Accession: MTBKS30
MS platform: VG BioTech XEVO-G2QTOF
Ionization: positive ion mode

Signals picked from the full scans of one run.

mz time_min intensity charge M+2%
121.081 2.29 1.6e2 - -
131.049 2.29 1.1e2 - -
103.054 2.30 1.3e2 - -
220.118 2.41 3.0e2 - -
90.054 2.41 8.8e1 - -
89.107 2.44 6.3e1 - -
145.028 2.45 6.7e1 - -
251.134 2.46 1.2e2 - -
160.042 2.54 2.2e2 - -
188.033 2.54 1.4e2 - -
132.045 2.55 9.6e1 - -
206.046 2.56 1.6e2 - -
160.038 2.57 2.9e2 - -
710.232 2.65 2.5e1 - -
163.038 2.66 1.8e3 1 -
355.098 2.66 5.6e2 - -
518.136 2.66 9.9e1 - -
117.032 2.72 2.0e2 - -
709.201 2.76 2.8e2 - -
691.195 2.76 2.8e2 - -
273.062 2.76 1.7e2 - -
499.119 2.76 1.6e2 - -
499.146 2.76 3.5e1 - -
157.046 2.78 1.1e2 - -
517.145 2.84 8.7e1 - -
325.068 2.84 1.9e2 - -
710.210 2.85 1.7e2 - -
163.039 2.86 1.1e3 1 -
709.192 2.86 6.4e2 - -
499.120 2.86 4.3e2 - -
355.099 2.86 3.1e2 - -
337.087 2.86 1.9e2 - -
273.060 2.86 1.8e2 - -
157.048 2.86 1.6e2 - -
518.130 2.86 1.2e2 - -
297.077 2.87 1.2e2 - -
711.193 2.87 5.6e1 - -
145.026 2.87 2.3e1 - -
447.112 2.89 1.0e3 1 -
355.106 2.89 1.3e2 - -
500.123 2.89 1.2e2 - -
139.037 2.89 1.1e2 - -
296.060 2.89 8.4e1 - -
295.062 2.90 2.3e2 - -
499.123 3.02 6.0e1 - -
163.039 3.08 6.9e3 1 -
145.028 3.08 2.8e3 1 -
135.043 3.08 1.9e3 1 -
117.033 3.08 1.3e3 1 -
107.048 3.08 3.1e2 - -
89.038 3.09 1.3e3 - -
107.049 3.09 2.0e2 - -
79.054 3.09 9.9e1 - -
77.038 3.09 8.2e1 - -
108.049 3.13 4.3e1 - -
147.043 3.15 6.2e1 - -
89.035 3.24 4.7e1 - -
89.041 3.26 4.5e1 - -
145.027 3.39 1.1e3 1 -
89.038 3.39 5.5e2 - -
146.035 3.39 5.5e1 - -
136.042 3.39 5.4e1 - -
163.039 3.40 2.7e3 - -
135.044 3.40 7.9e2 1 -
107.050 3.40 1.4e2 - -
117.034 3.41 6.3e2 - -
118.032 3.41 8.5e1 - -
240.158 3.47 2.0e3 - -
140.107 3.48 9.7e2 - -
112.075 3.48 4.4e2 - -
236.194 3.53 6.3e1 - -
86.096 3.54 1.1e3 - -
235.180 3.55 9.9e2 - -
236.177 3.56 1.4e2 - -
701.176 3.64 2.4e1 - -
803.215 3.65 1.2e2 - -
639.105 3.65 8.7e1 - -
933.248 3.65 5.6e2 - -
852.275 3.65 7.2e1 - -
933.260 3.66 3.1e2 - -
935.249 3.66 8.8e1 - -
932.242 3.66 1.1e3 - -
933.227 3.66 3.7e2 1 -
804.199 3.66 1.2e2 - -
853.292 3.67 4.3e1 - -
803.206 3.67 2.2e2 - -
852.288 3.68 5.6e1 - -
857.222 3.68 5.4e1 1 -
916.246 3.75 1.5e3 - -
93.068 3.79 2.4e2 - -
125.113 3.79 1.1e2 - -
91.053 3.79 8.8e1 - -
224.164 3.80 3.4e3 1 -
124.111 3.81 1.2e3 1 -
611.162 3.91 2.5e2 1 -
285.049 4.07 3.3e1 - -
303.050 4.07 3.6e3 - -
153.023 4.08 1.2e2 - -
257.048 4.08 9.4e1 - -
137.022 4.08 1.8e2 - -
155.052 4.08 6.1e1 - -
153.017 4.09 2.2e2 - -
287.055 4.11 2.2e4 1 -
449.107 4.11 5.9e3 1 -
135.044 4.12 6.6e1 - -
451.120 4.21 6.4e1 - -
133.101 4.37 2.2e2 - -
648.211 4.43 1.1e3 - -
631.199 4.45 7.5e1 - -
463.163 4.46 4.0e1 - -
271.060 4.49 3.7e3 1 4
433.112 4.50 1.0e3 1 -
464.131 4.59 1.8e2 - -
302.070 4.60 2.6e2 - -
302.080 4.61 1.7e2 - -
122.026 4.65 8.4e1 - -
632.217 4.67 1.4e3 1 15
633.203 4.67 2.6e2 - -
614.207 4.67 7.8e1 - -
630.200 4.77 6.5e1 - -
528.193 4.78 1.1e2 - -
481.182 4.78 1.2e2 - -
445.161 4.78 6.2e1 - -
88.042 4.78 5.0e1 - -
648.211 4.79 4.0e3 1 10
509.179 4.79 5.7e2 1 14
650.194 4.79 2.7e2 - -
491.171 4.79 1.2e2 - -
429.151 4.79 1.1e2 - -
122.027 4.79 5.0e2 - -
527.194 4.79 4.3e2 - -
500.197 4.79 5.8e1 - -
481.191 4.80 1.4e2 - -
485.180 4.80 6.7e1 - -
491.190 4.80 6.2e1 - -
171.079 4.82 5.4e1 - -
527.180 4.82 1.2e2 - -
649.225 4.87 4.4e2 - -
122.024 4.87 1.2e2 - -
630.213 4.88 5.9e1 - -
509.181 4.88 1.4e2 - -
122.028 4.88 1.1e2 - -
650.206 4.88 1.1e2 - -
630.187 4.89 7.3e1 - -
649.218 4.89 2.5e2 - -
622.267 4.96 6.0e1 - -
620.252 4.97 3.2e2 - -
607.151 5.05 3.2e2 - -
491.167 5.05 7.3e1 - -
607.116 5.05 6.8e1 - -
509.206 5.05 3.8e1 - -
527.175 5.06 8.4e1 - -
510.193 5.07 1.7e2 - -
608.169 5.07 7.2e1 - -
632.216 5.14 1.5e3 - -
465.189 5.28 2.1e2 - -
511.195 5.28 9.3e1 - -
476.173 5.28 7.2e1 - -
591.155 5.29 1.1e3 1 -
475.178 5.29 2.3e2 - -
451.176 5.32 2.2e2 - -
297.117 5.34 2.2e1 - -
565.211 5.41 4.9e2 - -
151.076 5.41 4.3e1 - -
155.086 5.41 3.6e1 - -
125.051 5.42 4.0e1 - -
431.223 5.42 6.4e1 - -
567.201 5.42 8.8e1 - -
503.200 5.44 1.1e2 - -
481.187 5.47 3.2e2 - -
510.176 5.47 1.6e2 - -
499.187 5.47 8.6e1 - -
527.190 5.48 2.1e3 1 7
171.083 5.48 7.5e1 - -
467.176 5.48 4.2e1 - -
481.181 5.50 2.0e2 - -
509.178 5.53 4.8e2 - -
528.208 5.53 1.4e2 - -
491.169 5.58 1.5e2 - -
528.182 5.58 1.2e2 - -
525.274 5.59 3.8e1 - -
527.178 5.61 2.6e2 - -
509.188 5.71 2.0e2 - -
509.175 5.71 1.8e2 - -
483.201 5.83 1.6e3 - -
465.183 5.83 1.9e2 - -
484.184 5.83 1.8e2 - -
609.161 5.84 6.5e2 - -
611.166 5.84 1.3e2 - -
465.203 5.84 1.3e2 - -
494.191 5.84 7.8e1 - -
610.198 5.87 4.7e1 - -
485.210 5.88 1.3e2 - -
493.188 5.89 3.0e2 - -
609.167 5.94 3.2e2 - -
609.191 5.96 7.2e1 - -
169.086 6.30 1.0e2 - -
708.361 6.30 3.7e1 - -
707.379 6.31 1.2e2 - -
707.358 6.32 1.7e2 - -
493.190 6.62 3.0e2 1 -
509.184 6.63 5.7e2 - -
511.196 6.64 3.7e1 - -
528.196 6.65 3.7e2 - -
491.175 6.65 1.8e2 - -
475.179 7.71 1.7e2 - -
355.171 7.72 2.2e1 - -
493.185 7.72 1.1e3 1 -
429.166 7.72 1.2e2 - -
341.153 7.72 9.4e1 - -
511.197 7.73 1.7e3 1 6
451.176 7.73 1.6e2 - -
155.086 7.73 7.7e1 - -
171.082 7.73 7.1e1 - -
476.175 7.73 6.0e1 - -
143.084 7.73 3.7e1 - -
131.084 7.75 6.4e1 - -
475.190 7.75 5.7e1 - -
97.968 11.22 2.4e2 - -
124.111 11.29 2.3e2 - -
224.163 11.34 5.3e2 - -
141.958 11.55 7.4e1 - -
97.964 12.07 2.5e1 - -
141.957 12.16 6.9e1 - -
97.970 12.26 4.2e1 - -
141.958 12.33 1.2e2 - -
142.123 12.73 9.4e1 - -
144.985 12.76 2.4e1 - -
97.969 13.21 8.6e1 - -
97.969 13.72 7.0e1 - -
